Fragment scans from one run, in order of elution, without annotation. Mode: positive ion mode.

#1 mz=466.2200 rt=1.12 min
- 449.201 | 3043,
- 421.206 | 7419,
- 351.171 | 9229,
- 338.169 | 9273,
- 241.116 | 4068,
- 206.101 | 3362,
- 205.097 | 3196,
- 189.074 | 10000,
- 188.071 | 9973,
- 146.060 | 2840

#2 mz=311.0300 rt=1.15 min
- 311.031 | 10000,
- 283.036 | 1613,
- 229.092 | 364,
- 178.137 | 292,
- 136.076 | 371

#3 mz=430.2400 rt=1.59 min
- 430.245 | 6245,
- 412.234 | 1120,
- 302.149 | 10000,
- 229.155 | 659,
- 226.155 | 5190,
- 209.129 | 1992,
- 205.097 | 1726,
- 188.070 | 1913,
- 129.102 | 3523,
- 84.081 | 5454

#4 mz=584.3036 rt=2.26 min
- 584.305 | 7749,
- 540.277 | 10000,
- 513.268 | 1511,
- 496.290 | 409,
- 415.272 | 1636,
- 400.186 | 459,
- 369.188 | 2578,
- 357.214 | 964,
- 229.152 | 334,
- 229.129 | 258

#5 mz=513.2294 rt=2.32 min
- 416.214 | 7032,
- 370.210 | 1642,
- 366.163 | 6937,
- 285.121 | 10000,
- 269.111 | 5826,
- 253.152 | 1905,
- 204.063 | 2127,
- 188.068 | 3466,
- 180.026 | 2633,
- 138.052 | 1796

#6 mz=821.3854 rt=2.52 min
- 610.647 | 558,
- 527.283 | 10000,
- 430.231 | 734,
- 328.167 | 870,
- 313.152 | 676,
- 295.177 | 533,
- 239.844 | 591,
- 226.119 | 2590,
- 199.952 | 544,
- 126.055 | 1091

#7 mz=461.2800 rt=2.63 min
- 461.273 | 10000,
- 364.221 | 3699,
- 348.190 | 775,
- 318.213 | 659,
- 251.134 | 1304,
- 233.125 | 173,
- 223.155 | 169,
- 154.084 | 610,
- 150.058 | 239,
- 110.071 | 641

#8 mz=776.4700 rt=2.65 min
- 776.471 | 5830,
- 526.327 | 3579,
- 316.186 | 9536,
- 251.150 | 7266,
- 223.156 | 5923,
- 211.144 | 8755,
- 183.149 | 10000,
- 178.134 | 2167,
- 110.071 | 9292,
- 86.097 | 1013

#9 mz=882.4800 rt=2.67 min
- 882.468 | 2256,
- 864.463 | 2267,
- 544.280 | 10000,
- 322.176 | 3247,
- 296.160 | 2856,
- 278.150 | 3450,
- 276.171 | 4504,
- 208.108 | 3284,
- 181.098 | 4685,
- 86.096 | 3401

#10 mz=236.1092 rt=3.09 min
- 190.122 | 299,
- 166.086 | 5493,
- 159.065 | 3635,
- 131.049 | 227,
- 120.081 | 10000

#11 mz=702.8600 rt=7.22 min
- 430.911 | 476,
- 362.926 | 1892,
- 294.938 | 535,
- 227.201 | 277,
- 226.952 | 10000,
- 158.964 | 5718,
- 90.977 | 4275

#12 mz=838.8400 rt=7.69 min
- 498.902 | 235,
- 430.914 | 1587,
- 362.927 | 2091,
- 294.938 | 465,
- 226.952 | 10000,
- 158.964 | 4915,
- 90.977 | 3174

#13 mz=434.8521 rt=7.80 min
- 364.176 | 284,
- 292.346 | 273,
- 288.922 | 3948,
- 266.326 | 311,
- 248.900 | 291,
- 246.087 | 289,
- 242.133 | 244,
- 232.926 | 337,
- 220.935 | 8706,
- 90.977 | 10000

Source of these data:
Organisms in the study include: Pseudomonas, Bacillus
Mass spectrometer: Q Exactive
Time: 24 h
Medium: LB agar
Dataset: Pseud Bac timecourse 2
Accession: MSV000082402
